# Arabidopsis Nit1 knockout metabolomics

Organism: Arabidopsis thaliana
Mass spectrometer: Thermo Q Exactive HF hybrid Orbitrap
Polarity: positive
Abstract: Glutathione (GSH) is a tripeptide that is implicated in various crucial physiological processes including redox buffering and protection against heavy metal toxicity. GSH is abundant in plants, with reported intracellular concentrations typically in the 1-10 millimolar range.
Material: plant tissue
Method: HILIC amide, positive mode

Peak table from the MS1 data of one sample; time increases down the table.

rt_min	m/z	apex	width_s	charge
2.55	119.1260	8.4e5	2	-
2.55	120.0446	5.8e5	4	-
2.56	302.1239	3.9e6	5	1
2.56	281.1598	3.7e6	3	1
2.56	403.3615	3.6e6	2	1
2.56	417.1331	3.5e6	6	1
2.56	119.1068	3.0e6	3	-
2.56	192.0657	2.3e6	5	1
2.56	373.1432	2.0e6	7	1
2.56	165.1276	1.8e6	4	1
2.56	387.2018	1.7e6	6	-
2.56	183.1382	1.4e6	3	-
2.56	189.1276	1.2e6	5	1
2.56	107.0857	1.1e6	5	-
2.56	285.0974	9.3e5	5	-
2.56	321.1084	9.1e5	5	-
2.56	383.1454	7.6e5	11	1
2.56	147.1169	7.5e5	4	-
2.56	167.1068	7.0e5	4	-
2.56	149.0963	6.9e5	5	-
2.56	123.0805	6.4e5	4	-
2.56	372.2012	5.8e5	5	-
2.57	234.1339	5.4e5	5	-
2.57	128.1435	4.2e6	4	1
2.60	100.8778	1.0e6	2	-
2.60	408.5160	9.9e5	2	-
2.60	130.0653	2.2e6	2	-
2.60	102.4120	1.5e6	2	-
2.60	101.8446	1.4e6	2	-
2.60	100.8792	7.7e5	3	-
2.60	103.3997	7.6e5	3	-
2.61	146.1177	4.3e6	2	-
2.61	237.1125	3.1e6	6	1
2.61	359.1706	1.5e6	6	-
2.61	146.0603	1.1e6	6	-
2.61	310.1323	6.8e5	4	-
2.61	86.0965	5.5e5	3	-
2.62	375.3301	4.0e6	2	1
2.62	371.2069	1.8e6	7	-
2.62	387.1219	1.7e6	4	-
2.62	336.1080	1.7e6	5	-
2.62	133.1013	1.1e6	4	-
2.62	221.1175	7.8e5	7	-
2.62	352.0854	5.3e5	5	-
2.63	318.0976	6.5e5	6	-
2.64	252.1093	1.1e6	17	-
2.64	197.1175	1.0e6	14	1
2.64	342.2127	7.6e5	5	-
2.64	210.1146	7.2e5	3	-
2.64	195.1230	5.5e5	20	-
2.66	319.1504	5.4e5	4	-
2.66	288.1445	3.4e6	5	1
2.66	350.2178	1.9e6	5	-
2.66	116.0707	1.8e6	4	-
2.66	170.0814	1.3e6	5	1
2.66	91.0544	6.7e5	6	-
2.67	205.1226	7.5e5	7	-
2.68	207.0767	3.3e6	5	1
2.68	254.1601	3.1e6	7	1
2.68	237.1335	9.1e5	7	-
2.68	222.0763	6.4e5	6	-
2.68	163.0603	6.3e5	9	-
2.68	284.1133	5.8e5	7	-
2.68	176.1471	5.3e5	2	-
2.69	83.0605	1.4e6	6	-
2.70	132.1020	1.8e6	2	-
2.71	128.0530	4.0e6	1	-
2.71	103.0577	1.0e6	6	-
2.71	239.1282	5.8e5	12	-
2.72	118.0653	1.9e6	2	-
2.72	181.0861	5.7e5	5	-
2.72	260.0626	1.9e6	13	1
2.72	132.0657	6.1e5	5	-
2.72	146.1541	5.9e5	3	-
2.73	200.0590	6.2e5	3	-
2.74	278.1238	6.2e5	15	-
2.75	352.1508	2.4e6	6	1
2.76	80.1342	2.2e6	3	-
2.77	116.1072	5.4e5	2	-
2.78	207.1383	4.8e6	7	1
2.78	387.2020	2.6e6	6	-
2.78	274.0925	2.1e6	6	1
2.78	118.0653	2.0e6	6	-
2.78	322.0774	1.3e6	16	1
2.78	231.0438	1.1e6	7	-
2.78	341.1712	1.1e6	7	1
2.78	142.1229	1.0e6	7	-
2.78	160.0759	9.4e5	10	-
2.78	561.1612	8.8e5	7	1
2.78	245.0959	8.2e5	8	-
2.78	399.1226	6.9e5	6	-
2.78	173.0712	5.5e5	7	-
2.78	189.1276	5.4e5	5	-
2.78	227.0913	5.3e5	7	-
2.79	92.0370	1.1e6	6	-
2.80	113.1075	1.8e6	2	-
2.80	123.9410	7.4e5	6	-
2.80	148.0605	5.6e5	19	-
2.81	156.1385	2.6e6	4	1
2.81	362.1451	2.5e6	5	1
2.81	196.0641	2.3e6	59	-
2.81	183.0655	2.1e6	5	1
2.81	223.1332	2.1e6	7	-
2.81	161.0633	1.8e6	5	1
2.81	192.0507	1.6e6	16	-
2.81	139.9149	1.6e6	16	-
2.81	145.0796	1.5e6	2	-
2.81	116.0708	1.2e6	24	-
2.81	280.1032	9.4e5	11	-
2.81	171.1211	6.7e5	12	-
2.81	221.1176	6.5e5	7	-
2.81	171.1494	6.5e5	5	-
2.81	282.1551	6.4e5	6	-
2.81	385.1863	6.2e5	6	-
2.81	270.0976	5.9e5	9	-
2.82	118.1228	3.2e6	3	1
2.82	111.0918	2.1e6	7	-
2.82	354.0681	7.2e5	6	-
2.83	371.1277	4.9e6	6	1
2.84	114.1279	1.8e6	3	-
2.85	214.0777	6.0e5	24	-
2.86	418.2077	2.2e6	9	-
2.86	384.1118	5.3e5	6	-
2.86	298.1865	3.8e6	8	1
2.86	401.1383	2.2e6	6	1
2.86	398.1386	2.2e6	6	1
2.86	97.0762	2.1e6	4	1
2.86	281.1599	1.6e6	7	1
2.86	119.1069	1.3e6	6	-
2.86	219.0591	6.6e5	7	-
2.88	478.1439	4.4e6	9	1
2.88	189.0483	2.6e6	5	1
2.88	351.1011	1.7e6	4	1
2.88	388.2024	6.5e5	10	1
2.89	118.0653	2.3e6	26	-
2.89	142.0977	1.4e6	2	-
2.90	326.0894	9.7e5	6	-
2.93	310.1499	6.6e5	8	-
2.94	364.0879	4.1e6	9	-
2.94	376.1970	3.1e6	8	1
2.94	119.0493	2.4e6	5	-
2.94	219.1129	2.2e6	3	1
2.94	207.0539	2.0e6	7	-
2.94	347.0614	1.9e6	9	-
2.94	225.0930	1.6e6	6	-
2.94	225.0131	1.1e6	5	-
2.94	225.0965	1.0e6	5	-
2.94	190.1077	1.0e6	4	-
2.94	225.0517	8.0e5	4	-
2.94	229.2573	7.3e5	7	-
2.94	221.0081	7.0e5	6	-
2.94	207.0805	6.1e5	4	-
2.94	181.0860	5.4e5	7	-
2.94	200.0921	5.4e5	5	-
2.94	207.0124	5.3e5	5	-
2.94	202.0863	5.3e5	2	-
2.95	130.0863	3.5e6	1	-
2.96	192.0420	1.3e6	5	-
2.97	147.0442	4.0e6	6	1
2.97	91.0544	2.2e6	6	-
2.97	795.2323	1.5e6	8	1
2.97	179.0705	7.8e5	5	-
2.97	790.2761	6.5e5	6	1
2.97	210.0527	6.4e5	5	-
2.97	100.0217	6.2e5	2	-
2.97	226.0055	6.0e5	3	-
2.97	365.0915	5.5e5	6	-
2.98	409.1111	4.7e6	8	1
2.98	432.1870	4.5e6	8	1
2.98	180.0870	1.5e6	7	-
2.98	97.0286	1.2e6	2	-
2.98	242.1028	1.1e6	5	-
2.98	101.0368	9.9e5	6	-
2.98	366.2127	9.2e5	6	1
2.98	85.0286	8.6e5	5	-
2.98	338.1813	6.3e5	5	-
2.98	224.0681	6.1e5	8	-
2.98	101.0389	6.0e5	7	-
2.98	811.2060	5.5e5	7	1
2.99	236.0741	6.9e5	11	-
2.99	217.0889	5.5e5	6	-
3.01	124.0871	1.7e6	21	-
3.01	175.0756	1.6e6	8	-
3.01	225.0175	7.2e5	5	-
3.02	400.1067	3.3e6	4	1
3.02	88.0758	3.3e6	13	-
3.02	598.2502	2.9e6	7	1
3.02	343.0886	2.9e6	11	1
3.02	380.1042	2.3e6	6	1
3.02	568.2397	1.8e6	4	1
3.02	141.0408	1.5e6	5	-
3.02	417.1330	1.3e6	6	1
3.02	289.0558	1.1e6	8	-
3.02	341.1388	1.1e6	5	1
3.02	137.0599	1.1e6	5	-
3.02	235.0967	8.7e5	5	-
3.02	225.0552	7.5e5	9	-
3.02	373.1432	7.2e5	3	-
3.02	265.1077	6.9e5	7	-
3.02	205.0864	6.4e5	5	-
